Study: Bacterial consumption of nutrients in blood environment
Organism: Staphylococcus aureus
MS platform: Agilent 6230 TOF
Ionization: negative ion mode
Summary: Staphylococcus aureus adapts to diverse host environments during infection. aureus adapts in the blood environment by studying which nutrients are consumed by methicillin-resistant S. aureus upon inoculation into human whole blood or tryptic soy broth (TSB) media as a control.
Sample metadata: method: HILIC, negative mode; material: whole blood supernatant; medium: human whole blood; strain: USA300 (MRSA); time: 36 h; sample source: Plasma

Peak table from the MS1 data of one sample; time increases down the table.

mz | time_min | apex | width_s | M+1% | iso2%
326.919 | 12.97 | 1.6e4 | 48 | - | -
392.897 | 12.97 | 1.1e4 | 39 | - | -
959.992 | 12.97 | 7.1e3 | 210 | - | -
144.925 | 12.97 | 7.1e3 | 67 | - | -
224.944 | 12.99 | 1.4e4 | 50 | - | -
362.909 | 12.99 | 7.5e3 | 10 | - | -
302.917 | 13.00 | 1.2e4 | 108 | - | -
216.950 | 13.00 | 1.1e4 | 24 | - | -
390.906 | 13.00 | 9.8e3 | 12 | - | -
212.963 | 13.02 | 2.2e4 | 157 | - | -
394.900 | 13.02 | 1.1e4 | 130 | - | -
135.971 | 13.02 | 7.6e3 | 147 | - | -
283.936 | 13.04 | 9.0e3 | 52 | - | -
378.138 | 13.04 | 6.4e3 | 7 | - | -
372.954 | 13.05 | 7.1e3 | 7 | - | -
90.139 | 13.07 | 1.4e4 | 16 | - | -
258.926 | 13.09 | 1.0e4 | 40 | - | -
342.986 | 13.09 | 6.9e3 | 13 | - | -
111.870 | 13.10 | 1.2e4 | 7 | - | -
418.884 | 13.10 | 6.2e3 | 39 | - | -
198.962 | 13.15 | 6.5e3 | 8 | - | -
374.910 | 13.17 | 1.0e4 | 86 | - | -
186.968 | 13.17 | 9.3e3 | 15 | - | -
203.967 | 13.17 | 6.9e3 | 12 | - | -
338.905 | 13.17 | 6.5e3 | 25 | - | -
462.868 | 13.17 | 6.5e3 | 67 | - | -
252.943 | 13.19 | 7.1e3 | 21 | - | -
205.961 | 13.19 | 6.9e3 | 8 | - | -
137.003 | 13.19 | 6.8e3 | 20 | - | -
364.918 | 13.22 | 8.0e3 | 5 | - | -
416.899 | 13.22 | 7.8e3 | 39 | - | -
262.926 | 13.24 | 7.0e3 | 28 | - | -
322.921 | 13.24 | 6.2e3 | 7 | - | -
474.859 | 13.25 | 7.2e3 | 110 | - | -
392.897 | 13.27 | 9.4e3 | 111 | - | -
1022.595 | 13.27 | 8.7e3 | 7 | - | -
276.943 | 13.27 | 8.1e3 | 13 | - | -
398.896 | 13.27 | 7.4e3 | 56 | - | -
358.914 | 13.29 | 8.5e3 | 41 | - | -
346.905 | 13.29 | 7.7e3 | 24 | - | -
250.954 | 13.30 | 1.4e4 | 32 | - | -
128.965 | 13.32 | 2.2e4 | 54 | - | -
1038.000 | 13.32 | 8.4e3 | 30 | - | -
368.902 | 13.32 | 7.6e3 | 18 | - | -
90.143 | 13.34 | 1.5e4 | 8 | - | -
334.926 | 13.34 | 1.4e4 | 7 | - | -
362.913 | 13.35 | 8.4e3 | 29 | - | -
217.018 | 13.39 | 9.1e3 | 34 | - | -
175.968 | 13.39 | 7.5e3 | 23 | - | -
476.855 | 13.40 | 7.0e3 | 103 | - | -
232.933 | 13.42 | 1.3e4 | 26 | - | -
205.960 | 13.44 | 7.0e3 | 22 | - | -
296.956 | 13.45 | 6.8e3 | 18 | - | -
63.989 | 13.45 | 6.6e3 | 113 | - | -
266.937 | 13.47 | 1.0e4 | 9 | - | -
321.204 | 13.47 | 9.1e3 | 12 | - | -
266.982 | 13.47 | 6.2e3 | 9 | - | -
111.874 | 13.52 | 1.3e4 | 19 | - | -
342.992 | 13.52 | 9.1e3 | 72 | - | -
281.008 | 13.55 | 1.3e4 | 143 | - | -
430.867 | 13.57 | 6.6e3 | 57 | - | -
1038.001 | 13.59 | 8.1e3 | 6 | - | -
1023.564 | 13.59 | 6.2e3 | 11 | - | -
1021.654 | 13.60 | 1.4e4 | 13 | - | -
111.878 | 13.60 | 1.4e4 | 19 | - | -
324.922 | 13.60 | 8.1e3 | 30 | - | -
410.902 | 13.62 | 9.3e3 | 19 | - | -
362.908 | 13.62 | 7.9e3 | 25 | - | -
209.971 | 13.64 | 2.0e4 | 150 | - | -
192.969 | 13.67 | 3.3e4 | 9 | - | -
234.915 | 13.67 | 7.0e3 | 66 | - | -
235.034 | 13.67 | 6.9e3 | 25 | - | -
368.903 | 13.69 | 6.5e3 | 10 | - | -
240.943 | 13.70 | 7.2e3 | 18 | - | -
296.951 | 13.74 | 8.3e3 | 16 | - | -
388.884 | 13.75 | 7.9e3 | 13 | - | -
370.898 | 13.75 | 7.6e3 | 70 | - | -
326.912 | 13.75 | 7.5e3 | 9 | - | -
250.959 | 13.77 | 9.9e3 | 10 | - | -
1038.017 | 13.77 | 8.8e3 | 5 | - | -
400.902 | 13.79 | 7.6e3 | 33 | - | -
368.897 | 13.80 | 7.1e3 | 7 | - | -
356.918 | 13.82 | 9.1e3 | 22 | - | -
248.039 | 13.82 | 6.6e3 | 81 | - | -
206.964 | 13.84 | 7.7e3 | 40 | - | -
416.903 | 13.84 | 6.9e3 | 27 | - | -
331.920 | 13.84 | 6.4e3 | 105 | - | -
160.973 | 13.85 | 8.3e3 | 54 | - | -
232.927 | 13.87 | 1.4e4 | 26 | - | -
1037.992 | 13.89 | 8.4e3 | 19 | - | -
656.881 | 13.89 | 7.3e3 | 62 | - | -
318.928 | 13.89 | 6.2e3 | 15 | - | -
137.006 | 13.90 | 9.4e3 | 66 | - | -
91.626 | 13.90 | 8.5e3 | 11 | - | -
125.991 | 13.90 | 6.7e3 | 87 | - | -
190.934 | 13.90 | 6.4e3 | 6 | - | -
410.901 | 13.92 | 9.5e3 | 8 | - | -
296.946 | 13.92 | 8.5e3 | 22 | - | -
196.948 | 13.95 | 1.2e4 | 89 | - | -
482.862 | 13.95 | 7.6e3 | 84 | - | -
